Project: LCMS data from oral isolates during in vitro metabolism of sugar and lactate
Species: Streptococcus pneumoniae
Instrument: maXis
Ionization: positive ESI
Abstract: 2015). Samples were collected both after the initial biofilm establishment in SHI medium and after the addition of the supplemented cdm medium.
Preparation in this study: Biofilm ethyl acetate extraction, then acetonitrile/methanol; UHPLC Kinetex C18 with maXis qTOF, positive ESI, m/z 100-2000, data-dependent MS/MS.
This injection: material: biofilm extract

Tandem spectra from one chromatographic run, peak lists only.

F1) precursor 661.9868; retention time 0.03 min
661.985 <162>
659.984 <999>
642.119 <73>
633.669 <85>
603.747 <79>
598.677 <73>
589.746 <106>
551.772 <187>
473.995 <136>
441.307 <81>
439.202 <73>
425.776 <77>
296.872 <85>
195.941 <130>

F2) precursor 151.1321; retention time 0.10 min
151.131 <223>
136.106 <217>
135.104 <999>
134.095 <286>
122.100 <52>
120.080 <119>

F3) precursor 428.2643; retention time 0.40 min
428.261 <999>
286.140 <71>
276.106 <88>
255.144 <83>
244.130 <114>
226.154 <68>
182.080 <158>
165.053 <105>
155.083 <55>
152.083 <55>
139.060 <59>
136.075 <73>
127.088 <71>
123.043 <60>

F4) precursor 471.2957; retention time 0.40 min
471.291 <661>
469.242 <125>
341.188 <72>
245.133 <79>
244.127 <443>
238.071 <98>
227.104 <69>
187.109 <95>
168.062 <69>
163.059 <109>
147.076 <199>
138.054 <114>
133.104 <82>
132.102 <999>

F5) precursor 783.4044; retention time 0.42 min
783.396 <999>
781.392 <179>
639.342 <205>
574.259 <55>
540.238 <55>
470.279 <62>
469.277 <138>
397.192 <59>
368.195 <62>
339.167 <77>
301.187 <176>
244.168 <81>
226.115 <53>
136.077 <54>

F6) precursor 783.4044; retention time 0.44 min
783.398 <999>
781.388 <170>
640.343 <94>
639.341 <236>
512.254 <59>
469.275 <162>
453.213 <83>
396.185 <75>
339.166 <98>
302.191 <87>
301.184 <207>
295.136 <64>
244.163 <178>
226.117 <121>

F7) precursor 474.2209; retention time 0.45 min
472.282 <56>
471.287 <62>
345.174 <64>
294.118 <56>
277.112 <41>
276.106 <69>
189.088 <41>
187.109 <95>
163.074 <42>
138.054 <144>
133.103 <123>
132.102 <999>

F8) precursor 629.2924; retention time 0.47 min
629.288 <999>
626.337 <116>
502.231 <147>
501.230 <440>
444.205 <105>
339.162 <132>
332.162 <84>
331.160 <232>
311.171 <90>
268.127 <168>
226.118 <91>
171.076 <261>
169.095 <131>
127.086 <87>

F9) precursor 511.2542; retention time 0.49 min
511.250 <999>
414.196 <62>
341.688 <58>
301.150 <105>
286.138 <73>
284.121 <57>
268.133 <70>
244.126 <152>
226.121 <68>
189.092 <66>
171.076 <101>
155.079 <121>
147.074 <108>
142.047 <58>

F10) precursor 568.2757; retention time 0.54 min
568.272 <999>
566.216 <74>
565.226 <95>
416.174 <101>
414.195 <102>
379.149 <93>
357.175 <81>
301.144 <118>
290.132 <66>
268.122 <65>
244.128 <118>
171.075 <113>
155.082 <164>
127.085 <171>

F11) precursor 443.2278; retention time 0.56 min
443.224 <999>
441.227 <390>
440.222 <583>
354.177 <295>
315.165 <443>
297.155 <342>
245.148 <209>
226.116 <257>
203.098 <147>
187.105 <115>
155.083 <168>
147.079 <130>
141.100 <117>
127.086 <128>

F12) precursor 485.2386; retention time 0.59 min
485.234 <999>
467.218 <132>
358.180 <135>
357.175 <852>
317.181 <143>
268.131 <164>
260.121 <239>
226.120 <305>
171.078 <148>
167.088 <171>
166.085 <391>
129.101 <160>
127.083 <134>
120.079 <157>

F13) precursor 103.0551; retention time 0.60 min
103.380 <53>
103.054 <999>
102.047 <90>

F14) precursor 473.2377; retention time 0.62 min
473.232 <92>
471.295 <62>
306.103 <76>
289.156 <204>
288.155 <999>
225.084 <73>
197.089 <77>
175.107 <72>
171.075 <103>
169.062 <140>
166.087 <107>
143.080 <111>
141.066 <60>
120.077 <122>

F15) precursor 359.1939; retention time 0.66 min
359.193 <84>
357.212 <68>
263.103 <82>
245.093 <51>
215.135 <84>
190.089 <128>
189.123 <128>
189.085 <999>
173.091 <53>
171.114 <63>
166.083 <54>
143.117 <152>
136.062 <102>
132.101 <65>

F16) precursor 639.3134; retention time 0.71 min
639.306 <999>
637.282 <74>
636.285 <79>
635.810 <89>
372.184 <112>
359.190 <151>
355.163 <89>
275.133 <111>
257.125 <78>
226.117 <180>
189.087 <233>
171.075 <93>
155.083 <99>
127.086 <95>

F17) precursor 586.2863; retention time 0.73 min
586.281 <999>
584.344 <208>
584.265 <353>
456.213 <142>
359.189 <315>
352.163 <135>
306.107 <222>
274.137 <189>
242.110 <142>
217.120 <150>
189.086 <655>
171.073 <232>
155.080 <168>
152.057 <268>

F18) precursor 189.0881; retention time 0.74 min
189.085 <287>
172.122 <104>
171.089 <84>
169.098 <91>
165.034 <92>
164.018 <92>
144.118 <141>
143.118 <823>
141.068 <95>
135.069 <79>
133.104 <151>
132.103 <999>
128.989 <83>
110.099 <82>

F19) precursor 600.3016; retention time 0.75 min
600.295 <999>
598.296 <51>
378.124 <57>
315.201 <101>
306.106 <51>
262.105 <89>
241.136 <70>
240.133 <152>
225.163 <72>
222.123 <113>
203.064 <63>
195.108 <71>
189.084 <74>
129.102 <154>

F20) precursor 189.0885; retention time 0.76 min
189.088 <501>
176.100 <126>
171.986 <95>
171.109 <188>
161.113 <100>
143.117 <999>
141.958 <93>
133.104 <253>
132.102 <834>
132.047 <92>
131.043 <96>
128.987 <120>
111.043 <93>
107.057 <90>

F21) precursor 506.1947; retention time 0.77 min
506.190 <92>
320.135 <42>
319.130 <112>
318.128 <999>
279.133 <70>
205.081 <59>
171.077 <92>
170.044 <41>
143.081 <111>
113.070 <67>

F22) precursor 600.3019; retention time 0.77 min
600.298 <999>
598.286 <90>
597.791 <70>
377.141 <59>
339.205 <115>
321.190 <157>
311.209 <55>
262.099 <58>
245.076 <72>
241.136 <66>
240.133 <152>
203.062 <72>
189.086 <101>
129.102 <154>

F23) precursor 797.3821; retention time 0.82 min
797.375 <999>
670.332 <72>
641.288 <87>
640.313 <67>
639.306 <165>
542.258 <130>
398.205 <81>
372.188 <104>
371.236 <74>
355.159 <71>
268.133 <73>
244.127 <76>
204.098 <87>
127.085 <67>

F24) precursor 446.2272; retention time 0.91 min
446.225 <105>
352.157 <114>
340.188 <74>
315.133 <73>
277.122 <113>
276.119 <999>
232.115 <147>
231.116 <512>
230.112 <499>
214.090 <102>
171.113 <92>
171.075 <212>
143.118 <105>
143.080 <236>

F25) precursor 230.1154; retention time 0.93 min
230.116 <449>
226.121 <384>
211.104 <727>
186.958 <384>
186.089 <402>
185.083 <437>
183.150 <603>
182.041 <449>
165.139 <408>
137.055 <384>
133.059 <402>
117.070 <390>
116.068 <999>
113.104 <585>

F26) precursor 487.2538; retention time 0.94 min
487.252 <232>
484.734 <120>
319.130 <135>
318.130 <999>
317.146 <224>
299.168 <111>
272.123 <93>
245.112 <145>
244.127 <121>
189.086 <122>
187.107 <91>
171.077 <125>
143.116 <93>
143.080 <130>

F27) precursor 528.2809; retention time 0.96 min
528.276 <999>
526.255 <401>
446.735 <647>
400.217 <340>
317.145 <229>
302.152 <135>
301.148 <294>
244.127 <460>
227.114 <197>
226.119 <132>
169.094 <148>
155.080 <392>
141.102 <125>
127.086 <254>

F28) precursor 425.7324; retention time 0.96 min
425.730 <596>
390.215 <217>
361.699 <257>
354.174 <205>
342.676 <387>
342.177 <999>
329.183 <427>
312.164 <182>
255.145 <225>
244.128 <183>
183.112 <290>
155.080 <187>
143.119 <165>
143.082 <267>

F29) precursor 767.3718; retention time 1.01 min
767.366 <999>
622.013 <82>
595.275 <142>
577.277 <92>
551.752 <64>
444.246 <84>
378.177 <70>
268.126 <80>
252.135 <89>
244.130 <138>
242.109 <71>
173.091 <91>
153.103 <74>
143.077 <67>

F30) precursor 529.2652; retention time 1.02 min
529.261 <894>
511.248 <94>
447.235 <284>
446.734 <790>
344.198 <90>
343.197 <457>
343.159 <133>
312.166 <106>
244.129 <587>
187.107 <999>
187.071 <197>
159.075 <171>
155.081 <219>
127.087 <125>
